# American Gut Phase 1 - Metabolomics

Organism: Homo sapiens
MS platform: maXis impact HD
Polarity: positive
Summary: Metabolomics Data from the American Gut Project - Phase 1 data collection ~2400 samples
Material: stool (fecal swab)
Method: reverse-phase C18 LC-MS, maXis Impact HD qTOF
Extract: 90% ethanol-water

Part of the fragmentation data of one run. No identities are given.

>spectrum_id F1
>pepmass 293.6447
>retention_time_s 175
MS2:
(89.0579 16)
(145.0173 19)
(161.0647 20)
(163.0283 24)
(174.0718 23)
(183.0775 25)
(189.0434 43)
(196.0857 16)
(205.0913 13)
(207.0544 37)
(218.0969 25)
(227.1026 13)
(233.0691 52)
(240.1120 20)
(249.1152 23)
(251.0800 37)
(271.1307 100)
(277.0954 41)

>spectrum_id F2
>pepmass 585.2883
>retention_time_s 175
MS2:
(525.2885 16)
(583.2941 100)
(585.2896 44)

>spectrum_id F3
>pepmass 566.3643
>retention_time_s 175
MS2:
(89.0587 34)
(133.0849 37)
(177.1114 14)
(547.3320 67)
(548.3357 16)
(564.3589 100)
(566.3636 7)

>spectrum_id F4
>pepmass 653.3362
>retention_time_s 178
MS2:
(87.0384 5)
(89.0588 4)
(149.0682 4)
(208.0042 3)
(226.9470 4)
(334.0483 4)
(369.1227 4)
(379.2008 4)
(388.4623 5)
(440.6597 4)
(495.1059 5)
(571.6544 4)
(575.1238 4)
(588.5510 3)
(591.3583 10)
(633.2668 5)
(651.6876 4)
(653.3378 100)

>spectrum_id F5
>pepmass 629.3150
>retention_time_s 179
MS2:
(86.0970 1)
(189.0367 1)
(217.1147 1)
(283.1743 1)
(315.1523 2)
(315.6666 1)
(336.1226 1)
(372.1599 1)
(404.4950 1)
(422.9662 1)
(479.0282 1)
(500.1572 1)
(514.0818 1)
(608.2554 1)
(613.2582 1)
(622.0158 1)
(627.3248 4)
(629.3152 100)

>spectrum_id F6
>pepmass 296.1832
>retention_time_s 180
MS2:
(80.0535 23)
(87.0450 5)
(89.0590 100)
(90.0632 6)
(102.0660 23)
(111.0743 7)
(124.0804 23)
(133.0851 82)
(134.0862 5)
(146.0935 8)
(155.0974 18)
(168.1088 5)
(177.1114 32)
(221.1373 6)

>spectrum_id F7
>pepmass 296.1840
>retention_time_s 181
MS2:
(80.0525 19)
(87.0452 4)
(89.0593 100)
(90.0645 9)
(102.0687 28)
(103.0690 8)
(124.0810 9)
(133.0851 97)
(134.0908 17)
(142.0918 9)
(146.0927 12)
(155.0978 20)
(177.1133 19)
(190.1269 5)
(196.1562 6)
(199.1266 7)
(243.1466 4)
(250.1488 6)

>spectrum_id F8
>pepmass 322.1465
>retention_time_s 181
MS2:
(87.0461 8)
(139.0512 15)
(159.0488 16)
(164.0703 48)
(174.0745 11)
(177.0574 15)
(179.0001 10)
(181.0636 10)
(196.0857 20)
(203.0762 9)
(204.0637 10)
(218.0876 8)
(231.0403 9)
(233.1478 11)
(272.1317 8)
(276.1536 8)
(277.0916 8)
(322.1453 100)

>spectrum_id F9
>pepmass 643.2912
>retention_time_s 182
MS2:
(148.0514 6)
(182.0763 9)
(189.0453 6)
(229.0964 6)
(279.1318 5)
(319.0978 5)
(359.0527 8)
(390.0650 6)
(506.2381 5)
(531.1191 4)
(570.5752 5)
(573.0416 6)
(583.2999 17)
(584.3039 6)
(599.2751 5)
(619.6432 5)
(641.3007 51)
(643.2940 100)

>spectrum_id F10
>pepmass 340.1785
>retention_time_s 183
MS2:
(89.0588 2)
(120.0434 1)
(133.0848 1)
(163.0287 1)
(182.0805 1)
(188.1096 1)
(233.0681 1)
(315.9961 1)
(316.1559 1)
(337.1692 1)
(337.6721 1)
(338.1715 3)
(340.1785 100)

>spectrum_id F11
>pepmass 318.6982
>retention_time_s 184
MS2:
(80.0542 13)
(89.0592 100)
(90.0641 4)
(102.0673 21)
(124.0803 22)
(133.0850 84)
(134.0893 6)
(146.0948 10)
(155.0990 21)
(177.1117 37)
(199.1259 7)
(221.1397 10)

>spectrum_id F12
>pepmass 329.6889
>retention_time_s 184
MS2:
(89.0593 100)
(90.0626 8)
(122.0645 7)
(131.0712 5)
(133.0846 65)
(134.0887 6)
(144.0764 70)
(166.0899 69)
(167.0901 6)
(173.0776 4)
(175.0958 8)
(177.1122 20)
(188.1044 58)
(210.1199 9)
(221.1383 9)
(277.0872 6)
(295.0975 10)
(329.6846 5)

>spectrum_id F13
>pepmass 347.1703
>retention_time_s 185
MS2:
(138.0347 25)
(148.0406 39)
(173.1341 28)
(178.9981 27)
(182.0554 75)
(204.0608 97)
(205.0670 27)
(229.1056 39)
(248.0973 52)
(249.0400 32)
(249.0900 30)
(253.0855 34)
(253.1317 27)
(257.0943 29)
(278.0078 32)
(295.0966 66)
(337.1871 27)
(345.1560 100)

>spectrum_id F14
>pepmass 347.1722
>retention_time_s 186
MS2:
(89.0559 74)
(107.0770 71)
(117.9996 43)
(128.0677 72)
(138.0323 100)
(142.0867 63)
(201.0708 43)
(233.0625 45)
(248.2406 42)
(254.1460 45)
(263.0666 38)
(267.2098 45)
(301.1219 42)
(307.0891 60)
(309.0775 45)
(313.1434 91)
(345.1630 46)
(345.2078 48)

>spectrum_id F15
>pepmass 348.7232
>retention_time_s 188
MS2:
(80.0541 6)
(89.0591 100)
(102.0667 7)
(124.0798 15)
(133.0850 85)
(134.0912 5)
(144.0780 33)
(146.0934 9)
(155.0978 28)
(166.0896 26)
(177.1122 49)
(188.1021 16)
(199.1256 20)
(210.1133 10)
(221.1366 17)
(309.1836 8)
(340.2114 10)
(347.1780 11)

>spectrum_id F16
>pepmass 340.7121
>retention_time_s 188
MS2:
(80.0547 14)
(87.0428 5)
(89.0590 100)
(90.0630 6)
(102.0669 17)
(124.0789 21)
(133.0850 93)
(146.0929 13)
(155.0988 27)
(177.1118 37)
(199.1271 6)
(221.1376 12)

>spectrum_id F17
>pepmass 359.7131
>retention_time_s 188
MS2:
(89.0585 100)
(133.0852 40)
(144.0765 33)
(166.0919 48)
(175.0959 9)
(177.1105 15)
(188.1040 28)
(207.0548 10)
(210.1156 20)
(221.1408 17)
(227.1032 9)
(232.1277 11)
(233.0670 14)
(251.0788 9)
(337.1711 25)
(351.1986 35)
(351.7039 14)
(352.2023 9)

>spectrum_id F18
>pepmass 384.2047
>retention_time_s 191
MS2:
(89.0586 7)
(122.0650 1)
(133.0844 4)
(144.0783 1)
(166.0893 4)
(175.0539 1)
(177.1123 1)
(188.1037 4)
(199.1009 1)
(210.1173 2)
(221.1401 1)
(232.1288 1)
(278.0994 1)
(373.2142 2)
(373.7134 3)
(381.6986 5)
(382.1985 3)
(384.2053 100)

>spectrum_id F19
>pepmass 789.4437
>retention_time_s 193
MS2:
(89.0572 1)
(133.0861 1)
(178.1184 1)
(419.1966 1)
(588.2280 1)
(607.9796 1)
(768.4673 2)
(769.4856 1)
(785.4947 3)
(786.4917 2)
(787.4929 1)
(789.4474 100)

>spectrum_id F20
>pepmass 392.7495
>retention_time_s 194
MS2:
(89.0591 100)
(124.0807 7)
(133.0847 80)
(144.0779 9)
(155.0975 19)
(166.0893 24)
(168.1077 7)
(177.1105 46)
(188.1020 14)
(199.1296 11)
(210.1164 12)
(221.1381 19)
(232.1326 8)
(239.1503 6)
(254.1358 8)
(309.1978 7)
(384.2372 13)
(384.7383 11)

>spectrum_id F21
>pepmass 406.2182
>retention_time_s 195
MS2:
(89.0587 11)
(133.0851 5)
(144.0787 4)
(166.0883 3)
(177.1108 6)
(179.1238 1)
(188.1000 3)
(199.0887 1)
(208.0617 2)
(210.1114 2)
(232.1277 2)
(249.0365 1)
(254.1453 2)
(276.1509 2)
(395.2259 7)
(403.7117 12)
(404.2153 3)
(406.2185 100)

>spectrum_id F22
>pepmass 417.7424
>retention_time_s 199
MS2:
(89.0590 60)
(125.9848 14)
(133.0869 100)
(144.0770 36)
(166.0880 47)
(168.1057 28)
(177.1121 73)
(178.1130 15)
(188.0991 28)
(199.0940 17)
(210.1140 40)
(221.1343 19)
(225.0518 11)
(232.1286 19)
(249.1584 19)
(252.1154 16)
(254.1395 18)
(336.1723 16)

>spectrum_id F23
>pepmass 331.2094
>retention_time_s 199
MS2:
(83.0894 4)
(136.9281 3)
(145.0978 3)
(174.1075 5)
(195.0504 4)
(198.0941 4)
(207.9262 4)
(227.1575 4)
(227.2032 4)
(242.1059 4)
(243.7518 5)
(268.8874 4)
(291.1165 5)
(292.1940 3)
(295.1343 3)
(306.1652 5)
(329.1895 12)
(331.2079 100)

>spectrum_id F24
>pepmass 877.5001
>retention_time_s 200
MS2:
(132.9827 3)
(134.0924 3)
(177.1145 3)
(193.0801 2)
(348.1126 3)
(587.1677 3)
(623.0330 2)
(677.2938 3)
(703.6799 3)
(718.4103 3)
(729.2748 3)
(763.7296 3)
(770.7050 3)
(776.5041 3)
(782.0048 3)
(873.5472 8)
(874.5469 11)
(877.4999 100)

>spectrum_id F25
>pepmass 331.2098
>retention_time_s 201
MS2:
(109.8748 4)
(141.1042 3)
(154.0472 3)
(161.0851 3)
(170.0790 3)
(185.0847 6)
(191.0648 3)
(208.0886 3)
(216.1090 4)
(217.0730 3)
(223.0581 3)
(227.1987 4)
(253.1031 3)
(266.1386 3)
(311.0412 4)
(329.1476 10)
(329.1923 22)
(331.2105 100)

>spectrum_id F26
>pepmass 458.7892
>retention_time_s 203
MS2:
(87.0428 19)
(89.0591 78)
(124.0789 10)
(131.0693 17)
(133.0850 100)
(166.0920 26)
(177.1104 69)
(188.1016 12)
(199.1263 22)
(221.1383 42)
(232.1295 10)
(243.1508 17)
(265.1636 10)
(309.1835 8)
(406.2481 8)
(450.2741 18)
(450.7766 12)
(457.2300 13)

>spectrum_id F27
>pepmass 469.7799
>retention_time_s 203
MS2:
(89.0584 100)
(133.0847 89)
(144.0767 25)
(166.0918 92)
(177.1098 70)
(178.1179 21)
(188.1031 57)
(199.1265 24)
(210.1202 40)
(232.1296 39)
(254.1431 22)
(265.1572 19)
(298.1632 21)
(402.2044 18)
(424.9783 17)
(450.2989 20)
(461.2627 81)
(461.7673 56)

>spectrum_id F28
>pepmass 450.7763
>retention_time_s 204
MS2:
(87.0422 23)
(89.0592 100)
(102.0661 48)
(133.0847 96)
(146.0937 12)
(155.0982 30)
(177.1120 90)
(177.1621 12)
(190.0637 13)
(199.1240 39)
(207.0890 24)
(208.0880 27)
(221.1384 29)
(236.0948 13)
(339.1544 12)
(374.0413 13)
(428.7736 12)
(430.2045 24)

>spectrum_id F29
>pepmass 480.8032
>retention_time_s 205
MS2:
(87.0426 16)
(89.0589 100)
(124.0816 10)
(133.0849 97)
(155.0990 13)
(166.0893 28)
(177.1111 65)
(178.1115 12)
(188.1046 35)
(199.1239 28)
(210.1145 10)
(221.1401 49)
(232.1301 20)
(265.1629 10)
(309.1943 17)
(397.2419 11)
(479.2439 43)
(480.8087 10)

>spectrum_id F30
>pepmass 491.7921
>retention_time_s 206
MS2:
(89.0570 88)
(133.0842 100)
(166.0894 37)
(177.1130 67)
(188.1024 25)
(210.1168 52)
(221.1394 40)
(232.1313 20)
(254.1458 16)
(298.1683 25)
(320.6917 17)
(461.2679 21)
(472.2915 39)
(480.8170 17)
(483.2798 69)
(483.7921 51)
(484.2847 22)
(491.7878 43)

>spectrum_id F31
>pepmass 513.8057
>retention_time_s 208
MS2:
(89.0586 100)
(133.0849 86)
(166.0879 26)
(177.1106 38)
(188.1005 53)
(210.1179 17)
(215.1435 12)
(220.8922 14)
(221.1348 15)
(232.1281 40)
(276.1582 23)
(297.1687 12)
(502.8193 21)
(503.3192 16)
(505.2924 51)
(505.7948 48)
(511.3362 19)
(512.1832 13)

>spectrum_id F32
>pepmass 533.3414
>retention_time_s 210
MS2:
(83.9222 17)
(89.0578 37)
(133.0867 100)
(177.1098 46)
(188.1021 31)
(193.0471 19)
(207.0889 17)
(210.1154 17)
(221.1369 36)
(254.1413 23)
(276.1562 17)
(501.7004 16)
(516.3217 24)
(524.8320 60)
(527.3046 65)
(528.3010 17)
(531.2911 44)
(531.7915 19)

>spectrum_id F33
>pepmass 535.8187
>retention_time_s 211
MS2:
(89.0606 100)
(90.0592 28)
(133.0845 73)
(134.0866 27)
(144.0778 28)
(177.1114 72)
(188.1064 48)
(207.0933 34)
(210.1129 32)
(232.1311 32)
(298.1724 29)
(377.1313 20)
(461.6836 20)
(517.2574 24)
(519.2400 27)
(524.8330 46)
(527.2972 58)
(528.8062 47)

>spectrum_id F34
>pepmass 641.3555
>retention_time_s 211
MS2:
(168.1007 16)
(175.0923 11)
(196.0953 27)
(239.0414 9)
(275.1775 21)
(303.1744 21)
(304.1751 12)
(313.1554 9)
(321.1784 100)
(322.1799 19)
(386.1405 10)
(427.0975 10)
(515.9529 11)
(596.1153 13)
(599.4017 13)
(603.0205 10)
(638.3345 12)
(639.3188 11)

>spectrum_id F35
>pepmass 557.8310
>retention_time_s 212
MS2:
(89.0596 94)
(133.0831 41)
(144.0767 17)
(166.0897 17)
(177.1120 38)
(188.1037 45)
(214.1532 15)
(221.1411 27)
(309.2000 16)
(461.2756 18)
(464.0457 15)
(538.3254 22)
(546.8336 38)
(547.3461 38)
(549.3206 100)
(549.8195 70)
(556.2333 20)
(557.8336 86)

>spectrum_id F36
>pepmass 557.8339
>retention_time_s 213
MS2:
(89.0592 61)
(133.0833 100)
(144.0770 21)
(177.1108 56)
(188.1031 30)
(210.1100 20)
(221.1350 33)
(232.1302 32)
(243.1545 26)
(262.1321 23)
(276.1669 20)
(298.1656 24)
(320.1850 23)
(547.8521 22)
(549.3293 37)
(550.3176 22)
(555.3594 28)
(557.8380 70)

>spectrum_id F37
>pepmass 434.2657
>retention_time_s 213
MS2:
(133.0874 4)
(147.0923 6)
(168.1020 15)
(193.0601 4)
(194.1041 13)
(239.0936 5)
(251.0828 6)
(251.9702 5)
(263.1721 20)
(291.1659 14)
(308.1697 6)
(309.1801 14)
(310.1833 7)
(337.9502 6)
(388.2543 10)
(423.1321 5)
(432.2527 10)
(434.2660 100)

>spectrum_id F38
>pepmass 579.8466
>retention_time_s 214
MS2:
(89.0566 92)
(133.0841 31)
(134.0921 28)
(144.0733 30)
(177.1116 57)
(188.1047 28)
(222.1370 20)
(231.1222 19)
(232.1305 21)
(364.2140 25)
(560.3406 20)
(567.2954 20)
(568.8464 64)
(569.2694 20)
(571.3290 76)
(571.8317 44)
(577.8698 20)
(579.8463 100)

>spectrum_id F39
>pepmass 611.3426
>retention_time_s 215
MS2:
(180.0985 12)
(194.0929 11)
(245.1219 18)
(285.1613 22)
(343.1616 21)
(344.1672 25)
(464.2289 11)
(468.2499 100)
(469.2444 31)
(470.2514 30)
(486.2671 13)
(504.2226 13)
(591.3156 15)
(593.3372 84)
(594.3380 27)
(609.2136 15)
(609.3235 15)
(611.3450 91)

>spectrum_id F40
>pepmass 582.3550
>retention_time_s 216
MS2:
(86.0985 10)
(89.0570 35)
(124.0796 11)
(133.0849 100)
(134.0869 11)
(155.0995 22)
(177.1130 72)
(180.1400 9)
(199.1261 38)
(221.1373 22)
(254.1403 17)
(257.7144 9)
(262.1231 13)
(265.1779 11)
(327.1986 18)
(564.2188 10)
(579.8457 23)
(580.3451 18)

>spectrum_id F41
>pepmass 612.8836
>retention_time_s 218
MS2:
(89.0604 32)
(133.0857 48)
(152.0687 15)
(155.0951 14)
(177.1137 14)
(221.1419 13)
(273.1557 19)
(276.1565 24)
(285.1584 29)
(343.1602 21)
(344.1728 65)
(361.1855 14)
(468.2469 100)
(469.2546 42)
(593.3278 39)
(594.3328 24)
(611.3381 66)
(612.8819 13)

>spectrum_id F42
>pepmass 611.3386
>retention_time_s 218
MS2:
(89.0588 32)
(133.0842 28)
(155.0997 18)
(166.0899 15)
(243.1546 16)
(285.1573 26)
(301.1572 12)
(331.1554 16)
(343.1622 23)
(344.1723 47)
(468.2474 81)
(469.2523 27)
(470.2470 16)
(470.6944 16)
(593.3340 35)
(594.3381 13)
(604.3746 12)
(611.3391 100)

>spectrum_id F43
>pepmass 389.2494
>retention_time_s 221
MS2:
(107.0877 6)
(120.0900 7)
(160.0930 5)
(161.0623 7)
(169.0623 5)
(224.0437 8)
(230.9107 6)
(236.1651 6)
(256.1567 8)
(257.0854 12)
(258.0822 6)
(290.1144 6)
(315.2048 7)
(367.1672 8)
(371.2276 9)
(372.1941 7)
(387.2364 13)
(389.2491 100)

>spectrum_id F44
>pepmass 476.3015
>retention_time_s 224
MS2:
(118.0857 22)
(164.0664 24)
(190.1175 28)
(249.0958 28)
(254.1468 34)
(262.9425 31)
(311.1336 24)
(347.1582 26)
(367.1044 29)
(395.2588 100)
(396.2614 27)
(397.1409 27)
(422.4081 31)
(441.2598 54)
(442.7144 27)
(455.1130 23)
(473.8722 28)
(474.2598 29)

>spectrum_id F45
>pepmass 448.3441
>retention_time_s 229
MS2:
(119.0864 9)
(128.0674 10)
(137.0443 9)
(144.0359 8)
(165.0919 8)
(175.0796 11)
(262.0618 10)
(265.0691 8)
(267.0830 9)
(305.0436 12)
(356.6714 11)
(362.8722 8)
(415.2831 8)
(429.1033 13)
(429.2164 8)
(430.3318 100)
(431.3282 24)
(448.3440 25)

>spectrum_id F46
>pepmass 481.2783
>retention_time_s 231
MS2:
(99.0424 7)
(169.0986 14)
(213.1297 8)
(273.1441 7)
(303.1898 8)
(339.2008 9)
(349.1854 9)
(367.1801 7)
(421.2475 13)
(422.2660 10)
(427.2423 14)
(428.2506 10)
(445.2644 12)
(463.2155 7)
(463.2679 100)
(464.2704 10)
(479.2473 8)
(481.2817 100)

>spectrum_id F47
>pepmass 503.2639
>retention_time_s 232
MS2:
(86.0950 5)
(89.0578 10)
(126.0907 6)
(138.0875 5)
(147.0279 6)
(161.1404 5)
(198.1424 5)
(199.1366 8)
(212.8874 6)
(233.0709 6)
(239.2062 7)
(291.1408 6)
(345.1446 7)
(352.0625 8)
(385.0774 12)
(431.3152 6)
(501.2215 7)
(503.2597 100)

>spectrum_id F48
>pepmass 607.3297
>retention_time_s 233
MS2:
(117.0924 2)
(133.0851 5)
(156.8479 4)
(176.0830 3)
(180.1017 10)
(256.1493 3)
(257.1293 4)
(287.1448 3)
(301.1523 16)
(303.1286 4)
(303.1644 3)
(317.1458 8)
(401.1212 2)
(447.1497 2)
(555.2468 4)
(605.3319 3)
(605.3734 3)
(607.3301 100)

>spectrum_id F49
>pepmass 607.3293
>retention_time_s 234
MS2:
(180.1029 5)
(187.0917 2)
(257.1311 2)
(259.1460 3)
(301.1544 6)
(303.1357 6)
(304.1682 3)
(305.1416 2)
(310.1599 2)
(315.1315 3)
(317.1513 8)
(319.1600 3)
(390.1309 2)
(419.2235 2)
(481.1263 2)
(484.2542 2)
(605.1962 2)
(607.3298 100)

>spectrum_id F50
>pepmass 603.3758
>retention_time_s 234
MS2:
(89.0575 11)
(133.0836 10)
(146.0976 10)
(157.1809 9)
(180.1006 14)
(215.1266 100)
(257.1209 10)
(259.1513 30)
(303.1261 12)
(303.1765 11)
(306.1598 9)
(329.1523 9)
(419.2279 11)
(483.0953 10)
(520.9940 9)
(567.3429 20)
(585.3513 18)
(586.3605 19)

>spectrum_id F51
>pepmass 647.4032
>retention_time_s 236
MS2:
(96.9206 9)
(133.0842 16)
(155.0997 8)
(170.0939 11)
(177.1067 10)
(215.1275 100)
(216.1348 12)
(259.1562 19)
(303.1500 9)
(303.1780 21)
(326.1227 12)
(370.7139 9)
(463.2582 11)
(502.0809 8)
(611.3578 13)
(629.3724 10)
(644.0122 22)
(644.3348 9)

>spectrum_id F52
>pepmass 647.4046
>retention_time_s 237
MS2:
(89.0575 22)
(125.0918 10)
(131.0873 9)
(153.0909 11)
(171.1057 10)
(215.1254 100)
(241.1404 14)
(285.1754 10)
(303.1667 11)
(309.1812 10)
(335.1257 16)
(347.2071 16)
(373.2433 11)
(391.2241 10)
(567.3666 10)
(629.3831 23)
(644.0328 20)
(647.4130 24)

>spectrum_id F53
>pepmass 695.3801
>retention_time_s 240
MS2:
(89.0603 7)
(158.0932 8)
(240.0680 7)
(261.9802 8)
(280.1608 7)
(329.9659 8)
(374.1657 7)
(444.7089 10)
(448.2073 7)
(543.0190 7)
(561.0948 9)
(568.2776 7)
(581.2046 7)
(619.1860 9)
(633.8625 8)
(675.3875 14)
(692.4802 7)
(695.3846 100)

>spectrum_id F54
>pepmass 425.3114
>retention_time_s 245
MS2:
(99.0785 34)
(115.0697 33)
(117.0902 100)
(135.1221 34)
(163.1095 41)
(174.8746 36)
(175.1314 54)
(180.0994 56)
(251.1823 39)
(305.1473 47)
(347.1746 38)
(348.2290 36)
(351.2293 36)
(359.2239 34)
(383.0959 89)
(386.0985 40)
(395.1650 41)
(404.6501 38)

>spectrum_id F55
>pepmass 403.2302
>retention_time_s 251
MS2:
(117.9619 9)
(175.0927 11)
(177.0890 7)
(177.1297 6)
(208.1130 7)
(209.1439 6)
(211.1517 7)
(233.1524 6)
(237.0647 6)
(247.0672 6)
(287.1213 6)
(341.2429 6)
(351.1732 7)
(375.6951 7)
(384.2523 13)
(385.1675 6)
(401.2928 7)
(403.2336 100)

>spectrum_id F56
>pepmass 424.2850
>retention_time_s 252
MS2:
(113.8871 6)
(143.1095 8)
(153.0630 8)
(180.0990 8)
(203.1293 8)
(254.9937 7)
(266.1421 6)
(266.8434 7)
(327.9189 8)
(359.2600 6)
(370.2521 6)
(377.0243 7)
(383.1057 11)
(389.2718 6)
(406.2779 17)
(412.1417 6)
(417.0822 7)
(424.2809 100)

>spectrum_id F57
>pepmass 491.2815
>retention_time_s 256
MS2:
(131.0863 7)
(143.1024 7)
(173.1293 9)
(175.1049 8)
(187.0967 7)
(193.0493 12)
(220.1377 7)
(275.1148 7)
(355.2671 6)
(378.0771 6)
(380.6574 7)
(397.2380 6)
(429.1080 7)
(431.0938 7)
(455.2992 6)
(473.3687 6)
(489.3264 14)
(491.2843 100)

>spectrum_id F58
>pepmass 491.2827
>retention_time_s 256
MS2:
(118.0704 5)
(125.0585 7)
(126.0346 5)
(160.1208 7)
(161.1286 11)
(175.1127 6)
(193.0491 5)
(269.1603 6)
(273.2212 7)
(348.4055 6)
(354.1992 6)
(370.1801 5)
(397.2450 6)
(415.2755 11)
(430.3335 9)
(467.0984 5)
(489.2745 7)
(491.2836 100)

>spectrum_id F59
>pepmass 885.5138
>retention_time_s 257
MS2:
(126.0967 11)
(341.0944 12)
(342.1212 12)
(396.8841 13)
(421.1555 11)
(428.0656 13)
(503.2370 11)
(509.2401 14)
(510.2394 19)
(544.3506 12)
(562.3049 17)
(635.3496 15)
(714.0435 11)
(760.4291 19)
(761.4261 15)
(812.3124 11)
(883.4850 14)
(885.5205 100)

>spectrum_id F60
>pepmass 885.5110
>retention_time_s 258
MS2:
(227.0635 10)
(270.1436 11)
(293.1427 12)
(343.1647 29)
(344.1624 21)
(391.6639 20)
(394.2761 11)
(437.1667 14)
(468.2619 11)
(476.9943 11)
(510.2631 12)
(551.1529 11)
(635.2689 12)
(635.3384 12)
(760.4290 13)
(805.5276 12)
(883.4665 15)
(885.5131 100)

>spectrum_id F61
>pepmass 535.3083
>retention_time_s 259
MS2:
(75.0242 5)
(88.0375 8)
(98.1005 6)
(117.0663 10)
(144.1014 11)
(148.0780 5)
(244.0373 5)
(259.1695 4)
(277.0147 5)
(401.1305 6)
(418.6589 5)
(434.4583 5)
(437.3168 9)
(439.2689 8)
(509.2516 5)
(533.3711 6)
(533.5475 5)
(535.3099 100)

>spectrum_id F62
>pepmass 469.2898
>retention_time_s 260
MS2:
(84.0773 8)
(123.1218 9)
(127.0103 7)
(170.0147 8)
(249.0219 8)
(279.1484 9)
(295.2251 7)
(306.1648 8)
(362.8911 8)
(381.1390 10)
(387.0672 7)
(395.2867 7)
(429.2777 9)
(430.2165 7)
(462.2010 9)
(467.2838 13)
(467.7122 7)
(469.2945 100)

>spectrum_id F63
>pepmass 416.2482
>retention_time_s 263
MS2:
(76.0384 8)
(163.9537 5)
(164.1056 7)
(171.0923 4)
(176.0892 6)
(217.1442 5)
(222.1412 5)
(224.1075 11)
(227.0807 6)
(230.1195 9)
(242.1200 27)
(255.0662 6)
(288.1267 100)
(289.1328 11)
(321.1213 5)
(329.1843 5)
(330.1808 9)
(368.1284 5)

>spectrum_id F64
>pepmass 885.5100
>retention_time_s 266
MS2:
(162.0737 9)
(225.1385 13)
(305.1650 10)
(343.1580 16)
(344.1511 12)
(376.2089 11)
(468.2484 12)
(472.1077 11)
(509.2510 14)
(510.2609 9)
(635.3284 15)
(637.3516 9)
(700.9327 10)
(721.7361 9)
(738.2890 9)
(760.4303 38)
(761.4102 10)
(885.5113 100)

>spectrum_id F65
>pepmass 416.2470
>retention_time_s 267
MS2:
(125.0946 8)
(167.0743 7)
(174.0584 11)
(175.1142 9)
(184.1133 39)
(186.0914 11)
(202.0713 8)
(227.8107 9)
(230.1209 100)
(231.1230 20)
(232.1328 7)
(242.1319 8)
(245.9086 7)
(288.1178 11)
(297.2051 7)
(299.0757 7)
(318.8423 9)
(416.2454 46)

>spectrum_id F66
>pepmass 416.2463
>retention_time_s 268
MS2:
(105.8831 8)
(133.0992 11)
(160.0984 8)
(184.1163 27)
(202.0819 5)
(230.1210 100)
(231.1259 17)
(233.1241 5)
(233.1657 5)
(242.1167 23)
(243.1309 6)
(243.2158 5)
(248.1010 5)
(288.1298 15)
(299.1897 5)
(316.1436 5)
(330.1681 5)
(416.2462 41)

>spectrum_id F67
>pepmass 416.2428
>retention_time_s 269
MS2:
(78.9840 6)
(99.0284 6)
(109.1032 9)
(113.0191 7)
(133.1068 8)
(184.1186 20)
(196.0775 7)
(216.1036 13)
(230.1199 100)
(232.1153 9)
(238.1314 6)
(241.1048 6)
(242.1236 22)
(277.2291 9)
(288.1295 31)
(298.0728 6)
(299.1191 7)
(416.2469 48)

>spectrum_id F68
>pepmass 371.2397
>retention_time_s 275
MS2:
(113.1200 8)
(124.0898 9)
(132.0910 9)
(135.0752 8)
(149.0241 7)
(157.0125 9)
(219.0840 7)
(224.9314 7)
(232.9160 7)
(237.1485 7)
(302.9297 7)
(309.2217 8)
(310.9544 8)
(318.2075 10)
(348.9133 8)
(354.0763 7)
(369.1515 7)
(371.2424 100)

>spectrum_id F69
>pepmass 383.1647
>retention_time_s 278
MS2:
(85.0629 6)
(93.0692 9)
(135.1018 5)
(180.0821 6)
(203.1022 6)
(221.8628 5)
(226.0787 5)
(239.0794 6)
(241.1713 7)
(263.1265 7)
(299.1866 5)
(305.2295 6)
(321.1664 21)
(323.1503 17)
(336.2897 7)
(338.0993 9)
(381.1868 100)
(383.1688 51)

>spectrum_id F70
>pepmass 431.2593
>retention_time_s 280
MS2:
(90.9755 9)
(119.0835 10)
(125.0966 8)
(177.1122 9)
(183.1139 8)
(184.1146 46)
(230.1218 100)
(231.0787 12)
(231.1210 16)
(232.1199 10)
(237.1255 10)
(242.1216 20)
(285.1880 9)
(288.1265 44)
(289.1247 18)
(362.2435 10)
(369.1758 9)
(429.2824 9)

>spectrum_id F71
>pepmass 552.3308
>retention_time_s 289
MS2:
(136.0760 24)
(142.9411 6)
(145.0699 6)
(165.0580 8)
(182.0807 32)
(207.1753 5)
(213.1550 5)
(229.1586 8)
(279.1769 6)
(307.2377 13)
(325.2514 42)
(326.2554 8)
(371.2581 26)
(474.2353 5)
(506.3298 17)
(507.3242 6)
(550.3667 7)
(552.3340 100)

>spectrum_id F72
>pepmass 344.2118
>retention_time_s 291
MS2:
(99.0409 4)
(146.0596 7)
(174.0770 3)
(199.0855 6)
(200.0965 4)
(205.0550 7)
(205.1211 3)
(206.0647 3)
(219.0801 3)
(221.1425 3)
(257.1223 4)
(257.2125 3)
(285.1992 19)
(286.2129 5)
(300.2127 4)
(320.1121 4)
(338.3844 4)
(344.2119 100)

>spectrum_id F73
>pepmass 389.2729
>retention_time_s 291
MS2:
(119.0843 5)
(147.1163 5)
(335.2374 7)
(387.2350 100)
(389.2685 14)

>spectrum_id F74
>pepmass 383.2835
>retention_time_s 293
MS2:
(171.1374 100)
(172.1429 10)
(365.2544 12)
